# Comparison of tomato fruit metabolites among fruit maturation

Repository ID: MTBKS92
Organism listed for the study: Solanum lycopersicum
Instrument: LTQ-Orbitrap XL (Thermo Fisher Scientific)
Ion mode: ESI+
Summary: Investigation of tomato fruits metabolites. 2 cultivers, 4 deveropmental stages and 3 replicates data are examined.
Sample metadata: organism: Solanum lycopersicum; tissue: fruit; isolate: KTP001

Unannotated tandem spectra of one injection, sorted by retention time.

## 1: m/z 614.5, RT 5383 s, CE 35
Product m/z | Rel. Int. (%)
597.1 | 16
596.4 | 3
449.1 | 8
448.1 | 2
415.1 | 100
371.2 | 2
327.3 | 3
264.9 | 2
221.0 | 2
177.0 | 2

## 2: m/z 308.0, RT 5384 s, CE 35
Product m/z | Rel. Int. (%)
307.9 | 75
290.1 | 5
279.9 | 100
265.8 | 43
245.1 | 8
243.9 | 60
209.1 | 5
208.0 | 4
202.0 | 15
174.9 | 3

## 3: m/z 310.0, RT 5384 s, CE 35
Product m/z | Rel. Int. (%)
309.9 | 84
281.9 | 100
267.8 | 47
247.0 | 5
245.9 | 37
245.1 | 3
244.0 | 19
209.0 | 4
208.1 | 2
203.9 | 8
201.9 | 6

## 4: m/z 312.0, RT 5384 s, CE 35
Product m/z | Rel. Int. (%)
311.9 | 79
295.2 | 4
294.0 | 8
283.9 | 100
269.9 | 50
266.0 | 3
249.0 | 5
248.0 | 21
247.0 | 5
245.9 | 37
210.9 | 4
209.8 | 2
205.9 | 5
203.9 | 13
155.9 | 2

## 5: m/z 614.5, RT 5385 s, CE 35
Product m/z | Rel. Int. (%)
597.0 | 21
596.3 | 3
449.2 | 8
448.1 | 3
415.1 | 100
397.0 | 2
371.2 | 2
327.1 | 3
220.9 | 2

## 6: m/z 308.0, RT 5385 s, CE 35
Product m/z | Rel. Int. (%)
307.9 | 76
290.1 | 5
281.0 | 2
279.9 | 100
265.9 | 43
245.0 | 8
244.0 | 61
209.0 | 5
208.0 | 4
202.0 | 15
174.8 | 3

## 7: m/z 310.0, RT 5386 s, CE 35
Product m/z | Rel. Int. (%)
310.0 | 85
281.9 | 100
267.8 | 44
247.0 | 4
246.0 | 40
244.9 | 2
244.0 | 20
209.0 | 3
208.1 | 3
203.9 | 9
201.9 | 6

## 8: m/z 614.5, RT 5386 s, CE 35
Product m/z | Rel. Int. (%)
597.1 | 21
449.3 | 9
448.3 | 4
415.2 | 100
371.2 | 3
327.2 | 4
221.1 | 2

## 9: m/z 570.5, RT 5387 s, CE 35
Product m/z | Rel. Int. (%)
553.2 | 25
552.5 | 4
541.5 | 6
371.1 | 100
177.0 | 2

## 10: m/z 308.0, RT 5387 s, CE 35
Product m/z | Rel. Int. (%)
307.9 | 83
290.2 | 6
281.0 | 3
279.9 | 100
265.9 | 42
245.0 | 8
243.9 | 57
209.0 | 5
208.0 | 3
201.9 | 17
174.9 | 3

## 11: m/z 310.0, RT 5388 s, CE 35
Product m/z | Rel. Int. (%)
309.9 | 89
292.1 | 3
281.9 | 100
267.9 | 45
247.0 | 6
245.8 | 50
243.9 | 20
209.0 | 3
208.0 | 2
203.9 | 11
201.9 | 4

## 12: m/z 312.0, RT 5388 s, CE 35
Product m/z | Rel. Int. (%)
312.0 | 72
295.0 | 5
294.1 | 6
285.0 | 3
284.0 | 100
269.9 | 45
267.0 | 3
249.1 | 3
248.0 | 20
247.0 | 7
246.0 | 38
211.2 | 2
210.3 | 3
205.8 | 5
203.9 | 10
156.1 | 3

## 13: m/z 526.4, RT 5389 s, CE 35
Product m/z | Rel. Int. (%)
509.0 | 52
327.1 | 100

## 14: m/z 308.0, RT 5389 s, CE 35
Product m/z | Rel. Int. (%)
307.9 | 87
290.1 | 6
279.8 | 100
265.9 | 40
245.1 | 8
243.9 | 62
209.0 | 3
208.0 | 3
202.0 | 16
180.0 | 3
174.9 | 3

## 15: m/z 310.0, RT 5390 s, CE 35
Product m/z | Rel. Int. (%)
309.9 | 81
281.9 | 100
267.9 | 42
247.0 | 6
246.0 | 37
245.0 | 2
244.0 | 18
211.1 | 2
208.9 | 3
207.8 | 3
203.9 | 9
201.9 | 6
176.8 | 2

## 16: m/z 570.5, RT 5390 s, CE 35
Product m/z | Rel. Int. (%)
553.1 | 27
552.4 | 3
541.4 | 6
371.1 | 100

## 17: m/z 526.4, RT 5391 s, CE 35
Product m/z | Rel. Int. (%)
509.1 | 51
508.5 | 7
327.0 | 100

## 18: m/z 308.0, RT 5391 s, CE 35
Product m/z | Rel. Int. (%)
307.9 | 83
290.2 | 5
279.9 | 100
265.8 | 41
245.0 | 7
243.9 | 56
209.0 | 5
208.0 | 5
201.8 | 16
174.9 | 3

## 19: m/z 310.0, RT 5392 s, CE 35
Product m/z | Rel. Int. (%)
309.9 | 79
281.9 | 100
267.9 | 45
247.0 | 5
245.9 | 41
244.0 | 19
209.0 | 3
208.0 | 2
203.8 | 10
201.9 | 4
176.9 | 2

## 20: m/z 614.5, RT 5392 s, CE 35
Product m/z | Rel. Int. (%)
597.1 | 18
596.4 | 3
449.1 | 7
448.4 | 4
415.2 | 100
371.1 | 2
327.1 | 2

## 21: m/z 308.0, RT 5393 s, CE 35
Product m/z | Rel. Int. (%)
307.9 | 90
290.0 | 8
279.9 | 100
265.9 | 45
244.9 | 8
244.0 | 59
209.0 | 5
208.0 | 4
201.9 | 16
175.0 | 3

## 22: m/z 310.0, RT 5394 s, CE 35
Product m/z | Rel. Int. (%)
309.9 | 83
292.1 | 3
281.9 | 100
267.9 | 46
247.0 | 6
245.9 | 41
243.9 | 20
209.0 | 3
207.9 | 3
203.9 | 9
201.9 | 5

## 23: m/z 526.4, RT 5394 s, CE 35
Product m/z | Rel. Int. (%)
509.0 | 53
327.1 | 100

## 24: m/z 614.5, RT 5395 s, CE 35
Product m/z | Rel. Int. (%)
597.2 | 13
596.6 | 5
449.2 | 10
448.3 | 4
415.2 | 100
371.1 | 3
327.2 | 3
220.9 | 2

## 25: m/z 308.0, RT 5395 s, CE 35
Product m/z | Rel. Int. (%)
307.9 | 79
290.2 | 4
279.9 | 100
265.8 | 44
244.9 | 7
244.0 | 61
209.1 | 5
208.0 | 3
201.9 | 17
174.9 | 4

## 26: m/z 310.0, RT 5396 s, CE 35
Product m/z | Rel. Int. (%)
309.9 | 84
292.0 | 4
281.9 | 100
267.9 | 48
247.0 | 5
246.0 | 39
245.1 | 5
243.9 | 19
210.0 | 2
208.9 | 3
207.9 | 3
203.9 | 9
201.9 | 6

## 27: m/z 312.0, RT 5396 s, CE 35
Product m/z | Rel. Int. (%)
311.9 | 84
294.9 | 5
293.9 | 8
285.1 | 2
283.9 | 100
269.8 | 48
252.2 | 2
249.0 | 3
247.9 | 19
247.0 | 5
246.0 | 39
227.0 | 2
211.0 | 5
209.8 | 2
206.0 | 3
205.3 | 3
203.9 | 9
156.0 | 2

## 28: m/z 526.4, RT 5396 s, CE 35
Product m/z | Rel. Int. (%)
509.0 | 58
327.1 | 100

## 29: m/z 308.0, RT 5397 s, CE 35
Product m/z | Rel. Int. (%)
307.9 | 82
290.1 | 7
279.9 | 100
265.8 | 44
245.0 | 7
243.9 | 53
209.0 | 5
207.9 | 3
202.0 | 14
174.9 | 4

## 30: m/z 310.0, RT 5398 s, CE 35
Product m/z | Rel. Int. (%)
309.9 | 89
292.2 | 3
281.9 | 100
267.9 | 42
247.1 | 4
246.0 | 38
245.2 | 5
244.0 | 19
209.9 | 3
209.0 | 4
208.1 | 5
203.8 | 11
202.0 | 6

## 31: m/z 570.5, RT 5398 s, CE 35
Product m/z | Rel. Int. (%)
553.1 | 28
552.5 | 3
541.2 | 4
371.1 | 100
283.1 | 2
176.9 | 2

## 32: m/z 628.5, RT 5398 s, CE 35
Product m/z | Rel. Int. (%)
611.0 | 21
415.1 | 100
371.2 | 2
327.2 | 3
308.9 | 2
220.9 | 2

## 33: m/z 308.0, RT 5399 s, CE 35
Product m/z | Rel. Int. (%)
307.9 | 81
290.0 | 6
279.9 | 100
265.9 | 43
245.1 | 7
243.9 | 62
209.1 | 6
207.9 | 5
201.9 | 16
174.9 | 3

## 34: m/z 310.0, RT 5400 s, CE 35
Product m/z | Rel. Int. (%)
309.9 | 87
292.0 | 3
282.0 | 100
267.8 | 44
247.1 | 5
246.0 | 42
244.9 | 3
244.0 | 22
209.0 | 3
208.0 | 3
204.0 | 10
201.8 | 5
176.9 | 2

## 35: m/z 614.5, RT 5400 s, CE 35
Product m/z | Rel. Int. (%)
597.2 | 19
596.5 | 3
449.2 | 7
448.1 | 4
415.1 | 100
371.1 | 2
327.1 | 2
309.0 | 2

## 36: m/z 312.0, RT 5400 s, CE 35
Product m/z | Rel. Int. (%)
311.9 | 78
294.9 | 5
294.1 | 8
285.0 | 3
283.9 | 100
271.0 | 3
269.9 | 40
248.9 | 6
248.0 | 24
247.0 | 4
245.9 | 40
210.0 | 3
205.7 | 4
203.8 | 8

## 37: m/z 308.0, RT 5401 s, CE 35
Product m/z | Rel. Int. (%)
307.9 | 77
290.2 | 5
279.9 | 100
265.8 | 42
245.0 | 7
243.9 | 56
209.0 | 4
208.0 | 4
201.9 | 18
174.9 | 3

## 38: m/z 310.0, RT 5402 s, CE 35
Product m/z | Rel. Int. (%)
309.9 | 88
292.1 | 2
281.9 | 100
267.8 | 47
247.0 | 5
245.9 | 42
245.2 | 5
244.0 | 19
209.0 | 3
208.0 | 3
204.0 | 9
201.9 | 5
176.9 | 2

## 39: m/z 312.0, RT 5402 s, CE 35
Product m/z | Rel. Int. (%)
311.9 | 79
295.0 | 6
294.0 | 10
283.9 | 100
270.9 | 2
269.8 | 45
248.0 | 19
247.1 | 7
245.9 | 39
243.9 | 3
242.0 | 4
226.8 | 3
211.0 | 2
210.3 | 3
209.2 | 3
206.0 | 6
203.9 | 12
177.0 | 4

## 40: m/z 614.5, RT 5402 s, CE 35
Product m/z | Rel. Int. (%)
597.1 | 17
596.4 | 2
449.1 | 8
448.2 | 3
415.1 | 100
371.2 | 3
327.0 | 3
309.1 | 2
265.1 | 2
221.0 | 2

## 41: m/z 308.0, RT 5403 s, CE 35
Product m/z | Rel. Int. (%)
307.9 | 79
290.1 | 6
281.0 | 3
279.9 | 100
265.8 | 40
245.1 | 6
243.9 | 55
209.1 | 3
208.0 | 5
201.9 | 17
174.9 | 3

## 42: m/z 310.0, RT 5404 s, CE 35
Product m/z | Rel. Int. (%)
310.0 | 86
292.0 | 4
281.8 | 100
267.8 | 47
247.1 | 5
245.9 | 39
245.0 | 3
243.9 | 20
209.0 | 4
208.1 | 3
203.9 | 9
201.9 | 5

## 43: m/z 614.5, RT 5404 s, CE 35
Product m/z | Rel. Int. (%)
597.0 | 19
449.1 | 9
448.2 | 4
415.2 | 100
327.1 | 2
309.0 | 3

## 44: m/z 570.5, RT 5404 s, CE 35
Product m/z | Rel. Int. (%)
553.0 | 31
541.4 | 4
371.1 | 100
283.1 | 2
177.0 | 3

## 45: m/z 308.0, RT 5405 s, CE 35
Product m/z | Rel. Int. (%)
307.9 | 81
290.0 | 6
279.9 | 100
265.8 | 47
245.0 | 7
243.9 | 55
209.1 | 6
208.0 | 4
201.9 | 16
174.9 | 3

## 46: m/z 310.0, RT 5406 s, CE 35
Product m/z | Rel. Int. (%)
309.9 | 75
292.0 | 2
281.9 | 100
267.9 | 42
247.0 | 4
246.0 | 34
245.1 | 4
243.9 | 19
210.2 | 3
208.1 | 3
203.9 | 9
202.0 | 5

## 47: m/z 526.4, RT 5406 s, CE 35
Product m/z | Rel. Int. (%)
509.0 | 47
508.4 | 4
327.2 | 100

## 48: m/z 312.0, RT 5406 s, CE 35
Product m/z | Rel. Int. (%)
312.0 | 83
295.0 | 6
293.9 | 7
284.9 | 2
283.9 | 100
270.9 | 3
269.8 | 41
266.2 | 3
253.0 | 2
248.9 | 3
248.0 | 18
247.0 | 7
246.0 | 39
211.1 | 4
210.0 | 3
209.0 | 2
205.9 | 5
204.0 | 10
176.8 | 3
155.7 | 2

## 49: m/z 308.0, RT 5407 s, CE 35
Product m/z | Rel. Int. (%)
307.9 | 85
290.1 | 8
279.9 | 100
265.8 | 45
245.0 | 9
243.9 | 58
209.0 | 5
208.0 | 4
202.0 | 16
174.8 | 3

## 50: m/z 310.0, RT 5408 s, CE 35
Product m/z | Rel. Int. (%)
309.9 | 88
292.2 | 2
281.9 | 100
267.8 | 41
247.0 | 5
245.9 | 38
245.1 | 4
244.0 | 20
209.0 | 4
208.0 | 3
204.0 | 12
201.9 | 6
176.9 | 3

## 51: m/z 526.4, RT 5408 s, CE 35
Product m/z | Rel. Int. (%)
509.1 | 48
508.4 | 6
327.2 | 100
